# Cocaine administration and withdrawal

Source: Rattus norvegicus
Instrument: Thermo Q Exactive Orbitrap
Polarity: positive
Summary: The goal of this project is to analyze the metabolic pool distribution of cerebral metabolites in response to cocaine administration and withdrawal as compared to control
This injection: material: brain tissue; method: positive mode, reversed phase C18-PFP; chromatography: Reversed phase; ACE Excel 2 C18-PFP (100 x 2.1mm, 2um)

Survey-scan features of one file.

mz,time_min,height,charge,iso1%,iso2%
388.1,5.91,1.3e5,1,35,-
740.2,5.91,7.8e4,-,-,-
393.4,5.91,5.7e4,-,-,-
750.7,5.91,5.6e4,1,55,-
971.9,5.91,4.8e4,-,-,-
739.3,5.92,9.7e4,-,-,-
359.2,5.92,7.5e4,-,-,-
375.4,5.92,5.1e4,-,-,-
737.8,5.92,3.3e4,-,-,-
180.2,5.94,8.3e4,-,-,-
641.9,5.94,4.0e4,-,-,-
104.3,5.95,6.4e4,-,-,-
200.9,5.96,9.6e4,-,-,-
198.2,5.96,9.0e4,-,-,-
450.3,5.96,8.7e4,-,-,-
665.6,5.96,6.2e4,-,-,-
452.7,5.96,4.3e4,-,-,-
256.3,5.96,3.1e4,-,-,-
166.2,5.96,2.9e4,-,-,-
451.0,5.97,5.5e4,-,-,-
438.7,5.97,1.2e5,-,-,-
882.4,5.97,1.0e5,-,-,-
256.8,5.97,6.2e4,-,-,-
593.6,5.97,3.4e4,-,-,-
459.2,5.98,4.7e4,-,-,-
484.1,5.98,3.6e4,-,-,-
785.7,5.98,3.1e4,-,-,-
879.3,5.98,2.9e4,-,-,-
153.2,5.99,1.1e5,-,-,-
603.5,5.99,9.7e4,-,-,-
674.3,5.99,6.1e4,-,-,-
605.3,5.99,5.8e4,-,-,-
816.4,5.99,5.0e4,-,-,-
483.1,5.99,4.5e4,-,-,-
907.5,5.99,4.4e4,-,-,-
815.5,5.99,3.8e4,-,-,-
955.5,5.99,3.7e4,-,-,-
795.4,5.99,3.6e4,1,66,-
817.6,6.00,1.3e5,-,-,-
603.9,6.00,1.3e5,1,52,-
747.5,6.00,1.2e5,-,-,-
801.3,6.00,8.5e4,-,-,-
409.2,6.00,8.4e4,-,-,-
681.3,6.00,8.4e4,-,-,-
895.9,6.00,8.3e4,-,-,-
932.0,6.00,8.2e4,1,83,-
682.3,6.00,6.4e4,-,-,-
798.2,6.00,5.4e4,-,-,-
888.0,6.00,4.8e4,-,-,-
887.0,6.00,4.6e4,-,-,-
485.2,6.00,4.6e4,1,40,-
917.5,6.00,4.1e4,-,-,-
863.9,6.00,4.0e4,-,-,-
941.9,6.00,3.9e4,-,-,-
903.0,6.00,3.5e4,-,-,-
862.7,6.00,3.4e4,-,-,-
909.6,6.00,3.3e4,-,-,-
960.3,6.00,3.2e4,1,78,-
922.8,6.00,3.2e4,-,-,-
512.2,6.00,3.0e4,-,-,-
821.5,6.00,1.3e5,-,-,-
439.6,6.00,1.1e5,-,-,-
689.4,6.00,9.1e4,-,-,-
944.4,6.00,8.4e4,1,40,-
890.2,6.00,8.2e4,1,90,-
825.8,6.00,7.9e4,-,-,-
692.3,6.00,7.7e4,-,-,-
612.3,6.00,6.6e4,-,-,-
784.6,6.00,6.2e4,-,-,-
502.5,6.00,5.9e4,-,-,-
510.2,6.00,5.8e4,1,48,-
949.2,6.00,5.7e4,-,-,-
686.4,6.00,5.3e4,-,-,-
883.4,6.00,5.3e4,1,67,-
915.5,6.00,4.9e4,-,-,-
886.4,6.00,4.8e4,-,-,-
494.6,6.00,4.6e4,-,-,-
535.2,6.00,4.3e4,-,-,-
864.8,6.00,4.3e4,-,-,-
680.5,6.00,4.1e4,-,-,-
872.1,6.00,4.1e4,-,-,-
994.3,6.00,3.9e4,-,-,-
935.4,6.00,3.9e4,1,90,-
750.1,6.00,3.3e4,-,-,-
746.5,6.00,3.2e4,-,-,-
859.4,6.00,3.0e4,-,-,-
927.9,6.00,2.8e4,-,-,-
686.8,6.01,1.1e5,-,-,-
439.1,6.01,1.1e5,-,-,-
440.1,6.01,9.9e4,-,-,-
429.1,6.01,7.4e4,-,-,-
693.5,6.01,7.2e4,-,-,-
528.5,6.01,6.4e4,-,-,-
534.1,6.01,6.3e4,-,-,-
919.1,6.01,6.3e4,1,49,-
943.5,6.01,6.3e4,-,-,-
918.5,6.01,5.8e4,1,71,-
723.4,6.01,5.5e4,-,-,-
533.2,6.01,5.0e4,-,-,-
894.2,6.01,4.8e4,-,-,-
